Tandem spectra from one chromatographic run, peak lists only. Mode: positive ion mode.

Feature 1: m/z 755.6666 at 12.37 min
strong (>30%): 546.6188 544.6118 492.6518 490.6512 488.6529 486.6593 434.6889 432.6956 430.6969 428.7012 376.7329 374.7346 372.7313 314.7766
medium (5-30%): 487.7034 370.7386 258.8131 254.8180

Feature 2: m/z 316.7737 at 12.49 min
strong (>30%): 314.3471 258.1491 257.9224 257.1198 256.1090 249.0918 230.0520 226.2057 213.1057 201.1354 198.8582 196.8581 192.1180 164.9247 148.0446 138.8936 107.0491 51.9151

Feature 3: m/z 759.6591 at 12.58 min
strong (>30%): 604.5777 550.6066 548.6094 546.6150 545.6355 544.6246 436.6809 432.6907 430.6922 388.7069 372.7375 258.8060 256.8122 254.8190
medium (5-30%): 434.6808 312.7751 267.1037 123.0738

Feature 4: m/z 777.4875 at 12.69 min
strong (>30%): 432.6982 430.6936 372.7339 258.8151 256.8172 196.8575
medium (5-30%): 606.5669 564.6073 552.6016 548.6140 546.6148 494.6505 436.6904 428.6942 370.7412 316.7783 283.8317 254.8148

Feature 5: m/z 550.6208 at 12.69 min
strong (>30%): 550.6268 508.5445
medium (5-30%): 510.5338 509.5514 509.5401 266.2807 256.2493 255.0577 251.1199 233.0273 228.2197 216.9120 200.8510 183.1164 166.9120 166.0783 97.0521 90.9613

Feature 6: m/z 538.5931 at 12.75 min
strong (>30%): 538.5914 282.2744
medium (5-30%): 536.5829 536.3770 520.5914 392.2078 283.2738 281.2953 258.8044 210.9050 208.8865 208.0421 207.0855 206.8851 162.9926 158.9569 151.9941 108.0780

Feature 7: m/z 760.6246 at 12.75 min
strong (>30%): 548.6084 546.6098 490.6516
medium (5-30%): 604.5742 603.6133 602.6185 602.5706 596.6537 550.6130 547.6476 545.6525 543.6551 494.6521 488.6501 430.6977 415.0461 299.0655 233.0196

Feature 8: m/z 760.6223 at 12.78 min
strong (>30%): 548.6078 546.6144 490.6531 488.6550 430.6931 256.8153
medium (5-30%): 550.6093 434.6891 432.6924 428.6964 374.7357 372.7380 314.7791 299.0501 260.8125 254.8158 198.8547 196.8543

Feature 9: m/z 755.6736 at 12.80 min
strong (>30%): 488.6519 486.6550 436.6903 434.6875 432.6950 430.6955 372.7368 254.8143
medium (5-30%): 546.6224 544.6182 431.7316 374.7397 373.0838 291.0767 281.0541 227.0161 160.0436 138.9972

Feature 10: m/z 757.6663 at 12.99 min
strong (>30%): 492.6506 490.6548 488.6545 486.6547 432.6918 374.7275
medium (5-30%): 604.5274 548.6149 546.6127 436.6924 434.6932 430.7000 372.7362 258.8688 233.0443 216.9106 214.1571 104.1015

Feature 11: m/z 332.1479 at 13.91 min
strong (>30%): 149.0495 105.0208
medium (5-30%): 313.1808 312.8220 242.8402 191.8971 176.0377 170.9084 146.9890 111.0347 108.8998 108.1294 106.8904 106.0227 90.9799

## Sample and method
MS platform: maXis
Sample: method: maXis QTOF; run type: blank
Dataset: Coral Interface Metabolomics
Accession: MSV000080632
